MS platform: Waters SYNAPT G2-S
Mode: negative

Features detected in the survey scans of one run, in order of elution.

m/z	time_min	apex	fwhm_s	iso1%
413.220	6.91	1.1e3	13	-
375.152	6.91	4.6e2	5	-
359.167	6.91	4.0e2	10	-
257.013	6.91	3.7e2	16	-
351.055	6.91	3.7e2	6	-
287.151	6.91	3.5e2	9	-
427.072	6.92	3.2e3	8	19
361.003	6.92	2.5e3	7	18
431.230	6.92	1.6e3	6	34
229.145	6.92	1.5e3	6	-
381.192	6.92	1.5e3	6	29
283.155	6.92	8.2e2	6	-
361.133	6.92	6.6e2	6	-
395.140	6.92	6.5e2	8	-
262.145	6.92	6.4e2	4	-
463.203	6.92	6.3e2	6	-
323.152	6.92	5.6e2	13	-
283.119	6.92	4.5e2	11	-
293.109	6.92	4.0e2	17	-
266.141	6.94	3.9e3	5	-
288.001	6.94	1.8e3	12	-
271.155	6.94	1.5e3	7	-
393.157	6.94	8.3e2	6	-
455.192	6.94	6.6e2	6	-
349.116	6.94	5.3e2	4	-
130.966	6.94	4.4e2	21	-
183.001	6.94	4.4e2	11	-
222.152	6.94	4.0e2	6	-
180.913	6.94	3.8e2	8	-
421.101	6.94	3.2e2	14	-
319.177	6.96	3.0e3	5	-
254.997	6.96	1.5e3	10	-
263.131	6.96	1.0e3	12	-
349.039	6.96	7.8e2	8	-
397.062	6.96	7.2e2	8	-
588.215	6.96	6.2e2	23	-
666.319	6.96	5.8e2	12	-
417.302	6.96	4.6e2	5	-
297.118	6.96	4.1e2	6	-
299.186	6.96	4.0e2	12	-
311.115	6.96	3.7e2	8	-
391.014	6.96	3.6e2	7	-
335.150	6.96	3.2e2	14	-
955.463	6.96	3.2e2	12	-
547.242	6.99	3.8e3	7	25
582.275	6.99	7.2e2	9	-
385.223	6.99	6.8e2	6	-
351.219	6.99	6.0e2	15	-
369.156	6.99	5.0e2	7	-
349.202	6.99	4.8e2	10	-
401.219	7.00	4.4e3	5	-
328.123	7.00	3.4e3	8	17
290.144	7.00	3.1e3	9	18
371.208	7.00	1.1e3	14	-
393.029	7.00	1.0e3	9	-
367.177	7.00	9.0e2	11	-
249.113	7.00	8.9e2	8	-
314.052	7.00	8.8e2	10	-
407.173	7.00	8.5e2	8	-
314.108	7.00	7.1e2	8	-
175.040	7.00	4.6e2	11	-
634.238	7.00	3.7e2	7	-
463.128	7.02	3.4e3	6	-
349.166	7.02	3.4e3	18	24
387.202	7.02	2.0e3	4	-
325.166	7.02	1.4e3	5	-
405.265	7.02	8.3e2	5	-
443.232	7.02	7.4e2	6	-
353.198	7.02	7.4e2	10	-
365.197	7.02	6.7e2	9	-
312.127	7.02	4.6e2	16	-
279.162	7.02	4.4e2	10	-
364.998	7.04	4.1e3	13	-
285.040	7.04	3.6e3	13	-
252.043	7.04	2.0e3	9	-
301.165	7.04	1.4e3	4	-
195.046	7.04	5.3e2	11	-
362.981	7.04	4.4e2	10	-
283.025	7.04	4.3e2	15	-
178.124	7.06	2.2e3	6	-
306.134	7.06	1.9e3	4	-
293.140	7.06	8.8e2	4	-
353.035	7.06	5.8e2	10	-
653.265	7.06	5.4e2	4	-
223.040	7.06	4.9e2	8	-
297.077	7.06	4.2e2	6	-
322.115	7.06	3.7e2	6	-
366.995	7.06	3.6e2	8	-
178.984	7.06	3.5e2	5	-
270.119	7.06	3.4e2	6	-
381.028	7.06	3.2e2	24	-
250.145	7.07	2.2e3	4	-
407.008	7.07	2.0e3	11	-
208.074	7.07	1.8e3	4	-
207.070	7.07	1.6e3	13	-
377.034	7.07	1.3e3	7	-
223.170	7.07	1.1e3	4	-
183.140	7.07	5.1e2	11	-
354.128	7.07	3.2e2	12	-
957.510	7.09	1.9e3	3	-
417.214	7.09	1.3e3	5	-
366.001	7.09	7.2e2	13	-
286.044	7.09	5.7e2	11	-
400.999	7.09	4.3e2	10	-
207.138	7.09	4.1e2	6	-
363.182	7.11	4.6e3	21	21
365.165	7.11	4.1e3	3	-
496.276	7.11	3.3e3	8	32
549.236	7.11	2.7e3	3	-
262.109	7.11	1.6e3	4	-
308.127	7.11	1.4e3	4	-
478.214	7.11	8.4e2	4	-
284.033	7.12	2.0e3	12	-
384.162	7.12	7.7e2	7	-
193.090	7.12	6.2e2	10	-
309.207	7.12	4.7e2	12	-
529.173	7.12	3.9e2	5	-
395.047	7.12	3.2e2	9	-
380.975	7.14	5.8e3	8	17
253.145	7.14	5.7e3	8	17
195.139	7.14	5.0e3	5	-
295.156	7.14	3.8e3	5	15
353.125	7.14	2.0e3	9	-
470.187	7.14	1.7e3	9	27
331.177	7.14	1.4e3	6	-
533.234	7.14	1.1e3	7	39
116.035	7.14	1.0e3	6	-
301.018	7.14	9.8e2	8	19
716.266	7.14	5.1e2	8	-
302.144	7.14	4.8e2	10	-
351.219	7.14	3.8e2	15	-
251.148	7.14	3.6e2	10	-
513.067	7.14	3.5e2	8	-
283.265	7.14	3.2e2	14	-
344.154	7.17	3.9e3	11	19
264.125	7.17	3.1e3	6	-
329.234	7.17	1.9e3	5	-
309.135	7.17	1.6e3	14	18
411.204	7.17	1.6e3	6	-
481.177	7.17	6.1e2	10	-
387.094	7.17	3.1e2	6	-
225.150	7.19	5.6e3	3	-
315.181	7.19	1.6e3	3	-
263.129	7.19	7.0e2	10	-
393.156	7.19	6.1e2	9	-
307.193	7.19	5.6e2	9	-
425.182	7.20	1.7e3	7	-
223.134	7.20	6.2e2	7	-
439.162	7.20	5.7e2	5	-
382.972	7.20	5.4e2	11	-
313.062	7.20	4.1e2	30	-
422.984	7.20	3.8e2	8	-
294.171	7.22	1.5e3	3	-
349.039	7.22	1.1e3	10	23
387.145	7.22	4.7e2	7	-
333.192	7.24	1.9e3	5	-
542.034	7.24	6.7e2	41	-
343.049	7.24	4.1e2	15	-
342.139	7.26	3.1e3	23	-
329.107	7.26	2.0e3	7	26
228.160	7.26	1.7e3	5	-
309.102	7.26	1.2e3	16	-
313.112	7.26	8.2e2	9	-
377.234	7.26	5.9e2	6	-
197.154	7.26	4.5e2	7	-
391.178	7.26	3.3e2	6	-
240.161	7.27	4.7e3	4	-
527.043	7.27	5.4e2	7	-
392.993	7.27	4.5e2	10	-
359.165	7.27	4.0e2	9	-
308.150	7.27	3.6e2	7	-
283.062	7.29	2.4e3	4	-
369.192	7.29	2.2e3	4	21
358.133	7.29	9.1e2	10	-
335.151	7.29	4.4e2	14	-
254.055	7.29	3.9e2	9	-
395.211	7.29	3.4e2	8	-
252.161	7.31	2.1e3	5	13
365.197	7.31	1.8e3	7	-
243.160	7.31	1.4e3	11	-
296.187	7.31	7.8e2	10	-
253.108	7.31	7.5e2	4	-
175.024	7.31	7.0e2	10	-
353.108	7.31	6.0e2	8	-
356.154	7.31	5.6e2	7	-
281.104	7.31	3.3e2	14	-
365.034	7.32	3.2e3	8	20
183.102	7.32	2.7e3	8	15
359.063	7.32	2.0e3	9	25
285.077	7.32	1.3e3	9	17
275.096	7.32	7.6e2	19	-
279.160	7.32	7.4e2	8	-
561.258	7.35	6.7e2	6	-
403.191	7.35	6.4e2	6	-
325.202	7.35	4.2e2	12	-
331.140	7.35	3.4e2	8	-
541.031	7.37	2.7e3	67	-
264.124	7.37	1.4e3	3	-
319.117	7.37	6.7e2	9	-
563.013	7.37	5.9e2	12	-
297.039	7.37	5.6e2	6	-
353.197	7.39	3.5e3	3	-
311.187	7.39	1.2e3	3	-
113.023	7.39	8.2e2	6	-
376.996	7.39	6.5e2	8	-
279.125	7.39	6.1e2	24	-
258.992	7.39	6.0e2	39	-
207.138	7.39	4.6e2	8	-
372.183	7.39	4.2e2	6	-
525.248	7.40	3.4e3	5	-
645.327	7.40	2.6e3	4	-
501.166	7.40	1.8e3	4	-
793.349	7.40	1.6e3	5	29
227.129	7.40	1.3e3	6	-
377.198	7.40	1.1e3	4	-
455.168	7.40	1.0e3	4	-
375.184	7.40	3.1e2	11	-
339.124	7.42	2.6e3	3	-
193.086	7.42	1.3e3	11	-
447.239	7.42	1.1e3	6	-
311.150	7.42	6.7e2	8	-
233.117	7.42	6.7e2	6	-
1067.544	7.44	2.2e3	5	57
1113.552	7.44	2.1e3	4	51
193.087	7.44	9.4e2	7	-
381.191	7.44	7.2e2	5	-
567.257	7.44	5.4e2	7	-
647.383	7.44	4.8e2	5	-
493.244	7.44	3.6e2	11	-
229.054	7.44	3.3e2	8	-
361.167	7.46	9.6e2	13	27
296.096	7.46	5.2e2	11	-
377.162	7.46	4.9e2	10	-
239.165	7.47	1.5e3	6	-
547.018	7.47	1.1e3	48	-
321.044	7.47	7.3e2	53	-
499.175	7.47	3.4e2	8	-
293.140	7.49	2.8e3	20	22
174.956	7.49	1.1e3	22	-
277.144	7.49	1.0e3	6	-
349.168	7.49	7.7e2	5	-
293.177	7.49	5.9e2	7	-
265.109	7.49	4.0e2	11	-
403.177	7.49	3.9e2	11	-
303.126	7.51	1.3e3	11	-
414.157	7.51	7.4e2	7	-
437.178	7.54	3.7e2	8	-
124.007	7.54	3.4e2	10	-
311.223	7.55	2.5e3	4	-
335.186	7.55	1.0e3	7	-
323.023	7.55	8.1e2	8	28
279.197	7.55	7.2e2	5	-
405.190	7.55	4.9e2	6	-
395.208	7.57	3.8e3	4	22
398.126	7.57	4.6e2	9	-
411.979	7.57	4.5e2	7	-
207.994	7.57	4.5e2	15	-
178.050	7.57	3.6e2	22	-
359.063	7.57	3.4e2	5	-
267.124	7.57	3.1e2	8	-
268.037	7.59	2.3e3	9	-
237.113	7.59	1.8e3	14	-
305.142	7.59	1.4e3	10	-
385.078	7.59	1.3e3	7	22
383.206	7.59	6.6e2	5	-
334.011	7.59	5.8e2	122	-
351.018	7.59	5.6e2	11	33
267.029	7.59	3.5e2	10	-
557.022	7.59	3.3e2	25	-
335.060	7.60	3.1e3	9	19
309.171	7.60	1.0e3	4	-
239.035	7.60	3.7e2	8	-
355.122	7.62	1.3e3	7	-
377.197	7.62	1.1e3	17	-
315.254	7.62	4.1e2	5	-
315.160	7.62	4.0e2	7	-
361.079	7.64	4.1e3	9	18
615.351	7.64	5.9e2	4	-
259.065	7.64	5.8e2	9	-
350.033	7.64	4.7e2	11	-
309.207	7.66	7.2e2	4	-
499.179	7.66	3.4e2	17	-
199.996	7.67	2.1e3	88	-
702.281	7.67	1.8e3	13	43
209.085	7.67	1.6e3	13	-
343.213	7.67	1.3e3	4	-
535.256	7.72	4.2e3	5	-
200.995	7.72	4.5e2	11	-
379.214	7.72	3.4e2	13	-
275.059	7.74	1.4e3	10	-
223.170	7.74	6.6e2	8	-
386.166	7.74	3.8e2	10	-
333.171	7.77	2.4e3	14	21
342.229	7.77	5.3e2	5	-
200.498	7.77	4.9e2	39	-
337.166	7.77	4.4e2	5	-
791.386	7.77	4.3e2	13	58
375.182	7.77	3.6e2	17	-
313.238	7.79	4.0e3	3	21
351.182	7.79	3.2e3	5	20
809.410	7.79	1.5e3	3	-
469.185	7.79	1.4e3	6	-
367.213	7.79	1.4e3	4	-
328.159	7.79	1.2e3	7	23
377.159	7.79	4.8e2	14	-
375.184	7.79	4.1e2	12	-
492.230	7.79	3.7e2	9	-
438.957	7.79	3.4e2	11	-
337.038	7.79	3.2e2	39	-
394.170	7.80	5.5e2	9	-
333.008	7.82	2.9e3	116	-
498.290	7.82	2.6e3	11	29
304.159	7.82	5.0e2	16	-
205.978	7.82	3.6e2	25	-
253.051	7.86	1.5e3	107	-
445.081	7.86	5.1e2	14	-
313.238	7.87	2.2e3	5	-
390.142	7.87	8.2e2	11	-
464.104	7.87	7.9e2	12	-
402.113	7.87	4.8e2	9	-
341.155	7.87	4.4e2	8	-
474.113	7.87	4.3e2	6	49
442.122	7.87	3.6e2	9	-
412.141	7.90	4.0e3	11	19
225.077	7.90	3.5e2	6	-
314.052	7.90	3.4e2	12	-
185.118	7.90	3.3e2	6	-
387.095	7.92	3.1e3	7	14
444.080	7.92	1.3e3	10	-
711.299	7.92	1.2e3	7	34
689.316	7.92	1.0e3	8	50
311.223	7.92	9.8e2	9	26
446.077	7.92	4.5e2	11	-
428.111	7.92	4.3e2	10	-
379.210	7.92	3.7e2	19	-
445.223	7.94	6.5e2	8	27
293.180	7.94	3.9e2	10	-
233.118	7.94	3.7e2	12	-
446.082	7.94	3.4e2	13	-
347.154	7.95	1.5e3	12	-
351.181	7.99	2.1e3	6	-
632.390	7.99	7.2e2	6	-
499.722	8.00	6.0e2	24	-
422.984	8.00	3.3e2	48	-
307.155	8.02	1.9e3	11	21
377.161	8.04	7.3e2	5	29
313.238	8.04	6.1e2	5	-
391.177	8.06	6.1e2	13	-
342.138	8.08	2.9e3	11	21
445.223	8.08	1.4e3	5	-
953.441	8.08	1.3e3	67	-
252.130	8.08	3.3e2	16	-
293.212	8.10	2.6e3	6	29
365.197	8.10	1.4e3	14	-
200.994	8.10	4.6e2	7	-
379.049	8.14	4.2e2	16	-
538.316	8.15	2.6e3	5	-
251.129	8.15	2.5e3	17	-
401.212	8.15	1.2e3	11	29
478.293	8.15	1.2e3	3	-
315.254	8.17	2.7e3	3	-
447.135	8.17	5.0e2	10	-
279.125	8.17	4.3e2	8	-
638.332	8.19	1.0e3	4	-
347.187	8.19	4.1e2	17	-
443.209	8.19	3.7e2	6	-
334.013	8.22	4.2e2	8	-
317.212	8.22	3.9e2	6	-
291.196	8.24	4.1e2	10	-
524.279	8.27	2.0e3	7	-
529.067	8.27	8.1e2	79	-
252.133	8.27	3.7e2	13	-
612.333	8.28	1.7e3	5	-
954.444	8.28	8.0e2	36	-
299.224	8.28	5.6e2	8	-
178.984	8.28	3.8e2	9	-
249.113	8.30	2.2e3	8	15
500.278	8.30	9.7e2	5	-
371.128	8.30	6.9e2	20	-
777.377	8.30	5.3e2	4	-
544.266	8.32	2.2e3	4	-
374.169	8.32	5.8e2	11	-
422.328	8.32	4.8e2	4	-
112.986	8.32	3.7e2	13	-
357.084	8.32	3.2e2	6	-
265.149	8.32	3.1e2	7	-
279.233	8.34	1.8e3	4	-
554.302	8.34	1.4e3	3	-
633.322	8.34	1.3e3	3	-
367.213	8.34	8.7e2	20	26
331.069	8.34	5.2e2	7	-
271.228	8.35	8.2e2	27	-
283.078	8.35	3.5e2	3	-
419.172	8.37	4.8e2	20	-
363.216	8.39	7.6e2	7	-
395.154	8.39	5.7e2	4	-
309.173	8.39	3.2e2	17	-
363.181	8.40	2.7e3	10	23
313.239	8.40	4.9e2	6	-
614.334	8.42	8.0e2	4	-
